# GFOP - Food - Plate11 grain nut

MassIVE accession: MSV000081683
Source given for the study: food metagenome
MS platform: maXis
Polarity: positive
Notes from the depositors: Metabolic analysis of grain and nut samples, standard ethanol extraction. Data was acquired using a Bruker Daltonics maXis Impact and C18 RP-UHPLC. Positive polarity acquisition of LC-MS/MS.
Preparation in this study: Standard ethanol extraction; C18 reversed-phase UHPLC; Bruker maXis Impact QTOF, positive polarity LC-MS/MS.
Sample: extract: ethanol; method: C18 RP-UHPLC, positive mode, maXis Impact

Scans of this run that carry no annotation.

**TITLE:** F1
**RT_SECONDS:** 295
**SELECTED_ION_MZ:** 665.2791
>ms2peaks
145.0501|4.48 163.0629|4.83
254.0561|4.53 263.0590|9.32
272.0645|28.25 281.0699|5.08
317.0861|10.22 335.0944|30.54
353.0886|4.98 423.0859|5.68
483.2420|5.73 525.1086|6.18
603.2770|9.12 621.2908|67.43
622.0295|100.00 622.2922|25.46
623.0322|16.09 623.2977|8.62
665.2781|37.16

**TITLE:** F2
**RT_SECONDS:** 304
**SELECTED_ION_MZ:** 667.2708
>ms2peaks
145.0505|10.00 158.9943|7.69
219.0153|8.72 279.0440|10.92
321.0480|11.41 363.0594|15.87
364.0662|7.93 367.1858|6.59
409.2065|5.37 437.3424|4.94
540.0024|7.75 558.0095|6.22
622.0316|100.00 623.0278|17.32

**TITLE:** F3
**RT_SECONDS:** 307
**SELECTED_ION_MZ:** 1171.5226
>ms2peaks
145.0500|4.49 163.0652|2.97
353.0773|3.08 437.3420|6.37
455.3540|13.76 801.4249|3.41
819.4524|24.63 820.4463|8.80
909.4225|2.79 995.4866|16.48
996.4825|7.71 997.4798|3.98
1169.4950|6.77 1171.5162|100.00

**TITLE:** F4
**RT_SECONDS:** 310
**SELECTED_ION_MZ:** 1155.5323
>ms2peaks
127.0398|12.04 141.0189|17.86
145.0490|49.73 159.0286|9.76
163.0607|35.42 321.0833|14.61
325.1134|10.04 437.3410|53.52
438.3429|31.57 439.3488|9.87
455.3525|100.00 456.3555|34.08
587.2516|9.22 636.3732|11.74
724.3919|9.80 724.8883|10.36
733.4003|14.88 733.9000|15.59
742.4092|12.74 742.9092|12.23
814.4263|9.28 816.4457|9.78
816.9411|9.67 819.4545|34.45
820.4552|15.78 823.4315|14.77
823.9333|11.61 849.3942|9.89

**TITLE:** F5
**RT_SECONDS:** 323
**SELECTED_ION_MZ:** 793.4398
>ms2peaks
141.0185|11.82 145.0485|5.71
149.1336|6.17 159.0296|5.82
161.1313|4.60 163.0589|5.65
163.1475|4.83 175.1487|3.70
177.1639|3.73 189.1635|9.32
191.1799|42.90 192.1830|3.85
201.1644|4.05 203.1799|43.75
204.1843|6.56 205.1607|5.27
205.1941|7.60 217.1960|10.51
235.1713|8.47 249.1851|26.88
250.1814|4.08 411.3602|13.87
439.3559|100.00 440.3613|22.91
441.3687|3.70 457.3722|5.04
581.3807|10.49 599.3925|7.22

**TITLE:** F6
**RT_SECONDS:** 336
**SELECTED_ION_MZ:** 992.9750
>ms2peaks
141.0167|13.07 189.1646|8.33
361.0711|31.99 362.0732|8.80
421.3491|12.50 423.3536|12.12
439.3590|12.31 440.3623|14.48
455.3174|8.71 479.3504|53.30
480.3533|12.87 481.3716|18.94
505.2231|19.22 505.7261|8.52
506.2300|41.92 506.7393|22.24
507.2291|15.24 511.0663|8.52
537.1089|100.00 538.1100|21.11
553.0718|11.83 564.3566|8.33
571.0766|14.48 655.3787|39.84
656.3834|19.03 657.3920|66.15
658.4003|15.52 822.4283|8.80

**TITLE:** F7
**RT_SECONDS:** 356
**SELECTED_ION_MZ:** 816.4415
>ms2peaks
141.0176|13.11 189.1645|11.36
203.1800|21.96 215.1792|11.82
217.1968|9.44 233.1935|10.11
335.0277|23.77 361.0742|100.00
395.0502|12.46 405.3510|9.47
418.2103|25.24 418.7124|13.57
423.3614|37.08 424.3694|13.01
427.2168|68.07 427.7197|28.15
441.3737|20.92 499.2391|15.50
578.2474|22.30 578.7527|13.05
587.2572|25.76 587.7574|18.10
647.3986|29.47 647.8967|16.05
648.4069|11.88 735.4150|14.88
735.9140|11.73 816.4374|17.27

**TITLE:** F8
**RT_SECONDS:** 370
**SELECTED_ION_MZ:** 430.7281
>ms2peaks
107.0864|5.21 135.1162|10.23
137.1342|9.42 149.1349|7.62
159.1203|5.58 161.1294|5.02
175.1498|6.45 177.1666|6.38
189.1661|4.90 201.0079|25.61
203.1753|4.84 213.0098|7.87
219.0163|35.84 229.1885|5.89
237.0289|75.00 238.0300|4.90
255.0387|12.27 261.0288|25.29
279.0394|100.00 280.0454|8.31
297.0508|6.70 334.9808|5.95
335.0290|68.70 336.0301|9.55
339.0193|4.77 353.0399|8.99

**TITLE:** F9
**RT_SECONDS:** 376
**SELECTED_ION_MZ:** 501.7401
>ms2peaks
107.0860|3.86 109.1011|4.02
119.0845|3.31 121.1011|4.08
127.0398|23.60 135.1176|3.68
145.1004|4.56 147.1190|4.22
149.1334|4.02 159.1181|4.18
163.1468|3.63 201.0085|4.79
201.1619|4.42 219.0174|10.80
237.0285|19.81 255.0393|3.63
261.0273|16.98 279.0383|76.61
280.0406|7.63 297.0493|3.29
335.0292|100.00 336.0340|12.78
337.0297|4.73 339.0228|3.13
353.0404|12.40 395.0511|4.04
490.2327|9.27 490.7366|4.89

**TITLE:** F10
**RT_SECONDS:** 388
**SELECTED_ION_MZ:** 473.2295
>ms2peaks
107.0863|8.22 121.1006|4.24
123.1166|6.96 139.1136|4.82
173.0081|4.50 216.0624|4.82
237.0318|9.11 261.2271|5.02
279.0408|16.38 304.2630|11.51
335.0308|9.11 335.2577|100.00
336.2620|11.72

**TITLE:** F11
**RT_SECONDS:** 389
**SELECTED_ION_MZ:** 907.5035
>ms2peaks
127.0391|3.52 141.0181|8.15
145.0491|31.96 149.1331|3.48
159.0290|4.14 163.0598|4.57
163.1478|3.97 177.1643|10.46
189.1635|12.03 191.1794|15.61
201.1635|5.90 203.1791|13.57
205.1957|7.29 207.1753|4.97
215.1792|4.38 217.1951|19.46
218.1991|4.14 219.2098|3.34
229.1942|4.71 231.2092|4.81
271.2411|3.26 297.2572|4.19
407.3675|100.00 408.3711|32.25
409.3752|5.38 425.3776|17.92
426.3806|6.34 601.4085|6.00

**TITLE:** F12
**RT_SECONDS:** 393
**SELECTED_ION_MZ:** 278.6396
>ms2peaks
86.0984|12.26 104.1069|33.81
112.9922|19.51 124.9974|20.63
131.0034|15.01 136.9325|19.20
139.0332|15.83 148.0365|12.16
149.0120|23.18 154.9404|10.62
162.9474|11.95 167.0211|13.49
172.9525|23.39 180.9536|23.80
184.0734|100.00 190.9607|20.53
198.9683|23.29 210.9608|15.43
216.9794|33.11 228.9784|20.23
240.0969|8.28 246.9848|8.28

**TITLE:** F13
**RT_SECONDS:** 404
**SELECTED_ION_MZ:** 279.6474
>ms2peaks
86.0963|11.65 98.9837|4.86
104.1061|7.87 112.9899|8.95
124.9996|45.09 128.9871|7.87
131.0032|11.44 136.9295|9.58
139.0314|4.66 146.9978|8.59
149.0116|7.56 150.0381|7.56
154.9412|11.80 162.9511|7.56
166.0613|5.44 172.9530|13.45
180.9557|7.30 181.0249|12.52
184.0733|100.00 185.0807|3.93
190.9632|14.39 194.0462|3.93
198.9656|24.63 210.9656|5.59
216.9781|19.78 217.9841|5.12
240.1016|14.23 259.1232|4.45

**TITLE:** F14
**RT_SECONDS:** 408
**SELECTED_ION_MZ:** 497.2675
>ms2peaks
120.9650|8.15 184.0756|3.52
195.0046|9.85 210.9677|4.21
228.9785|11.98 246.9935|4.25
337.2039|13.49 337.2717|42.16
338.2812|10.24 377.2602|5.99
378.2759|4.03 399.1606|3.38
417.1773|6.34 439.2192|8.81
455.1836|12.45 457.1606|3.60
457.2327|100.00 458.2352|15.58
473.1992|98.34 474.2017|28.81
475.2083|3.99

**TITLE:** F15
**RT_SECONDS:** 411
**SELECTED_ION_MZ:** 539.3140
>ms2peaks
104.1077|43.65 146.9813|17.65
184.0734|6.25 216.9802|2.99
337.2043|7.53 337.2759|12.89
338.2110|2.60 338.2772|4.31
364.0227|2.53 443.1831|2.76
473.1939|13.57 474.1967|2.86
483.2479|100.00 484.2472|15.58
499.1895|2.53 502.2569|3.12
502.3336|8.18 509.7741|5.23
539.3122|5.16

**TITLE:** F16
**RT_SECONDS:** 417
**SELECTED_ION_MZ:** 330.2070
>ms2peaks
98.0586|5.52 105.0348|7.27
135.0449|100.00 136.0482|15.08
149.0636|5.32 208.1730|9.83
330.2047|22.55

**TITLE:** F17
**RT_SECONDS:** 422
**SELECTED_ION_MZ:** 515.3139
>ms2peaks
86.0972|5.78 104.1067|48.24
125.0020|2.30 146.9816|14.31
180.9580|2.21 184.0733|10.62
198.9700|4.56 212.0532|4.07
216.9784|3.60 240.1013|2.41
313.2743|26.56 314.2784|3.91
334.9587|3.19 419.2527|3.49
437.1993|2.09 449.1989|2.85
459.2491|100.00 460.2525|15.94
467.2093|4.10 478.2219|2.27
478.2606|3.83 478.3309|17.71
479.3311|5.05 485.7770|6.10
486.2778|2.58 515.3129|11.58

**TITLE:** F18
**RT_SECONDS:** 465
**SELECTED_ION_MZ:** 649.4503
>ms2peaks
184.0743|14.04 649.4510|100.00

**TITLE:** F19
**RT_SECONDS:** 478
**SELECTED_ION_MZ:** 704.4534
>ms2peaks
184.0445|4.22 184.0736|100.00
185.0759|6.38 603.5319|12.30
704.4637|14.88

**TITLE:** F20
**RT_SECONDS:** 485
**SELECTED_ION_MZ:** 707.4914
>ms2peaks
184.0714|5.76 247.2069|1.88
291.2348|2.58 705.4728|2.40
707.4920|100.00

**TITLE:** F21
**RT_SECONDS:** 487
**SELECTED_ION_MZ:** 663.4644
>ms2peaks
184.0764|2.48 291.2312|2.61
519.4023|2.32 622.0394|3.38
663.4657|100.00

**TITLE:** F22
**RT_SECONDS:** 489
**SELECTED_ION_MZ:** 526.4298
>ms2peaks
89.0601|48.54 90.0658|9.73
133.0855|100.00 177.1128|41.72
195.1213|10.67 327.2035|72.22
328.2041|12.55 523.6015|71.53
524.6014|18.99

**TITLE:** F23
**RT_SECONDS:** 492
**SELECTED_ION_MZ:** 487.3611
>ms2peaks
317.1859|3.39 335.1896|11.34
487.3599|100.00

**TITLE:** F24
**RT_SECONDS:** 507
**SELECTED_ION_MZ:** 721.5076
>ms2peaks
184.0750|9.75 282.2885|3.63
507.4022|4.43 551.5070|3.25
577.5031|3.71 587.4617|4.09
603.5403|3.88 721.5060|100.00

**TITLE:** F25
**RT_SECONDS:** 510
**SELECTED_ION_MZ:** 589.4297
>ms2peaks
305.2618|1.13 411.2918|1.07
411.3638|14.61 412.3667|2.87
502.3312|0.90 558.0106|0.94
589.4286|100.00

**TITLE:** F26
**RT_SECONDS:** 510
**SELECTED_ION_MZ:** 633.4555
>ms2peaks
304.2623|10.21 353.2661|27.32
354.2708|5.34 425.3374|5.34
633.4532|100.00

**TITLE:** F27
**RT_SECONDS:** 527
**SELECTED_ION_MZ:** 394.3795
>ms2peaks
70.0659|9.09 293.2971|6.61
320.3289|12.59 362.3523|39.01
363.3534|7.92 394.3798|100.00

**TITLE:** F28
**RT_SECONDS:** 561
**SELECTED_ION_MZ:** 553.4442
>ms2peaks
550.6242|15.50 551.4201|5.10
553.4447|100.00

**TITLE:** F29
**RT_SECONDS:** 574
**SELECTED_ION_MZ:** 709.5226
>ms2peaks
135.1193|1.17 235.2031|1.29
244.1594|0.95 260.2374|5.55
261.2367|1.53 335.2618|1.16
341.3047|1.15 367.2091|1.47
369.2254|3.36 425.2520|3.09
426.2486|0.98 532.4716|1.88
533.4685|0.95 565.4078|1.12
569.4580|12.46 570.4659|5.85
571.4660|2.39 573.4921|5.28
706.5067|3.47 707.5107|10.36
709.5248|100.00

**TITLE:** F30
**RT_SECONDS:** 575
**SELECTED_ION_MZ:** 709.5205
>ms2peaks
95.0851|2.82 119.0873|2.39
121.0985|2.85 175.1497|2.45
231.2093|7.97 243.2146|6.96
248.2377|11.61 260.2374|100.00
261.2392|9.70 262.2511|3.66
272.2599|3.72 278.2494|17.93
279.2505|3.09 367.2087|2.69
502.4659|4.71 514.4630|13.42
515.4642|6.59 516.4741|6.16
532.4725|19.17 533.4745|7.31
569.4556|33.69 570.4565|15.92
571.4654|3.05 573.4932|2.93
694.5191|9.66 695.5369|2.58
707.5029|11.49 709.5213|46.78

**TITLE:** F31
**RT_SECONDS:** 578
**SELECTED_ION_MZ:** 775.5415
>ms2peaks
184.0735|100.00 185.0771|5.86
261.2208|4.68 335.2582|18.26
336.2614|3.64 337.2732|2.18
613.4828|3.46 756.5535|13.79
757.5551|6.56

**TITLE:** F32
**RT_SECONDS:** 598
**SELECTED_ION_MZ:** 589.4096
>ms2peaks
145.1025|4.00 587.5494|10.66
589.4104|100.00

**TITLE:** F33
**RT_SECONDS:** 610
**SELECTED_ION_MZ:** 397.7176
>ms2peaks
81.0694|35.66 83.0863|49.63
93.0708|68.22 95.0892|31.40
103.0561|35.66 130.0659|64.75
137.0578|51.55 140.9852|48.86
147.1185|31.78 148.0763|100.00
155.0030|29.46 157.0100|33.72
166.9997|30.62 169.0171|55.05
182.9204|56.20 189.0030|55.42
191.0014|35.66 215.9598|31.01
228.9432|68.62 230.9357|32.17
233.9688|44.98 246.9447|36.84
379.3120|76.77

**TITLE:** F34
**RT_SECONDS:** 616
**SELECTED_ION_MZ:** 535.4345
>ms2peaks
282.2812|2.69 299.3076|1.05
363.1754|0.76 535.4338|100.00

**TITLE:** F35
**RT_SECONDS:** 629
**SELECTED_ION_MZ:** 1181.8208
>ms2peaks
86.0969|2.18 146.9827|8.92
184.0737|100.00 185.0767|5.79
597.4877|2.75 619.4705|12.59
620.4713|4.17 743.4631|17.41
744.4642|6.94 780.5543|46.36
781.5573|22.81 782.5621|6.85
802.5370|68.70 803.5393|29.15
804.5439|8.02

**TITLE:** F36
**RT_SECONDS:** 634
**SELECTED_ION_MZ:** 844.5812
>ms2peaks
115.0787|2.94 117.0893|2.58
184.0738|32.64 244.1682|3.03
250.0508|7.84 389.2553|4.28
447.2988|4.64 500.3166|3.34
505.3407|3.20 597.4872|4.53
600.5201|2.15 661.4135|2.15
737.5035|2.46 780.5452|4.19
781.5593|3.34 795.5477|2.15
844.5806|100.00

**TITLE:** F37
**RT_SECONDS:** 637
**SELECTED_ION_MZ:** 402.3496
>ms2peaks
108.0570|3.86 109.0647|2.05
121.0655|3.09 123.0433|2.03
136.0514|31.05 137.0596|100.00
138.0669|44.85 139.0691|2.59
149.0601|4.46 149.0955|3.64
150.0668|16.08 151.0741|3.96
163.0758|10.39 164.0805|2.00
177.0910|65.48 178.0948|10.82
191.1070|5.58 192.1138|3.53
402.3500|57.18

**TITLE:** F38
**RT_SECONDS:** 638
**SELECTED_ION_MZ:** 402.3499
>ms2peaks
108.0564|3.31 109.0648|3.02
121.0649|4.68 123.0434|2.02
136.0517|32.67 137.0596|100.00
138.0666|39.40 139.0698|3.85
149.0601|4.50 149.0961|3.86
150.0675|13.72 151.0739|3.64
163.0755|10.63 177.0911|70.31
178.0949|9.15 191.1069|6.01
192.1127|3.07 402.3495|43.26

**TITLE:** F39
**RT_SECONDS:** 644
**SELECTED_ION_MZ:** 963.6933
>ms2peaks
335.2175|3.48 336.2264|1.25
651.4666|4.89 652.4672|1.53
653.4615|0.92 685.4694|1.85
686.4693|0.89 961.6563|3.32
961.7092|2.03 963.6914|100.00

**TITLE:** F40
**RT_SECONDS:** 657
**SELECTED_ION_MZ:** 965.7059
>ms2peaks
335.2162|1.13 337.2370|0.81
651.4603|1.35 652.4675|0.60
653.4775|2.28 687.4833|2.31
962.6765|0.60 963.6908|2.40
965.7056|100.00

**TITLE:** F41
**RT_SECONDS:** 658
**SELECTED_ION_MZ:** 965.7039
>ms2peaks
335.2239|2.94 337.2291|1.56
651.4601|2.97 653.4770|3.01
687.4854|2.69 963.6926|4.04
965.7068|100.00

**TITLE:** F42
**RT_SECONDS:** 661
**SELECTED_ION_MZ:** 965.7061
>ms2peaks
335.2174|2.69 336.2218|0.58
653.4769|4.95 654.4850|1.60
655.4783|0.51 685.4661|2.84
686.4700|0.59 963.6891|3.03
965.7054|100.00

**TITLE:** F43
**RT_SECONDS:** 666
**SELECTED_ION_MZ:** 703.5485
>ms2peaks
335.2180|6.98 384.3286|9.38
386.3445|4.47 391.2415|5.53
401.3489|6.14 603.5331|6.48
701.5342|6.03 703.5494|100.00

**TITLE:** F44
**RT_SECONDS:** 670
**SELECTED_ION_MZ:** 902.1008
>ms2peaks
87.0436|2.35 184.0744|1.69
200.1219|2.39 305.9807|7.41
475.2867|2.26 533.3362|3.14
591.3747|3.35 599.4954|1.77
649.4187|1.62 707.4532|1.84
736.4975|2.03 765.5016|1.65
823.5349|1.56 878.6016|1.65
899.6267|2.86 902.0988|100.00

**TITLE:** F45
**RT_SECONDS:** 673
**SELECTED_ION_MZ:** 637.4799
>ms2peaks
637.4805|100.00

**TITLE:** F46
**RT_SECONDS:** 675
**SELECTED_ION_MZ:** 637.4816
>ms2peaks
335.2750|5.39 637.4819|100.00

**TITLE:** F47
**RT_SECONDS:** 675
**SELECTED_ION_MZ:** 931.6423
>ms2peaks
186.1247|2.24 447.2950|2.60
621.4087|3.71 679.4556|3.24
737.4973|2.49 929.1813|2.30
931.6426|100.00

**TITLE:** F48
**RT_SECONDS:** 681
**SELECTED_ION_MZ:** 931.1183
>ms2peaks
87.0436|4.28 200.1198|3.43
591.3785|3.00 707.4677|4.35
762.4979|3.35 763.5121|3.78
931.1184|100.00

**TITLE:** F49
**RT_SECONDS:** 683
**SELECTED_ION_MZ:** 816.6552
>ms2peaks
184.0740|14.67 245.2299|4.59
262.2535|26.15 263.2446|8.87
280.2625|35.21 281.2665|6.82
298.2659|13.89 316.2839|6.95
356.3519|12.08 618.5857|24.28
619.5878|9.84 636.5959|100.00
637.5955|50.10 638.6039|6.70
654.6003|51.46 655.6107|18.77
656.6102|6.64 814.5196|9.12

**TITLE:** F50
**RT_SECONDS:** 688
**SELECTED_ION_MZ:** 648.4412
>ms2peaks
117.0896|2.11 186.1247|2.24
409.2685|2.52 505.3308|2.39
621.4185|2.13 632.4241|2.29
648.4415|100.00

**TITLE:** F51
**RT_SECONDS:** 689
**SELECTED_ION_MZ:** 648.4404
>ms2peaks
175.1366|1.91 351.2083|1.91
389.2514|2.36 447.3001|2.64
563.3776|2.51 648.4404|100.00
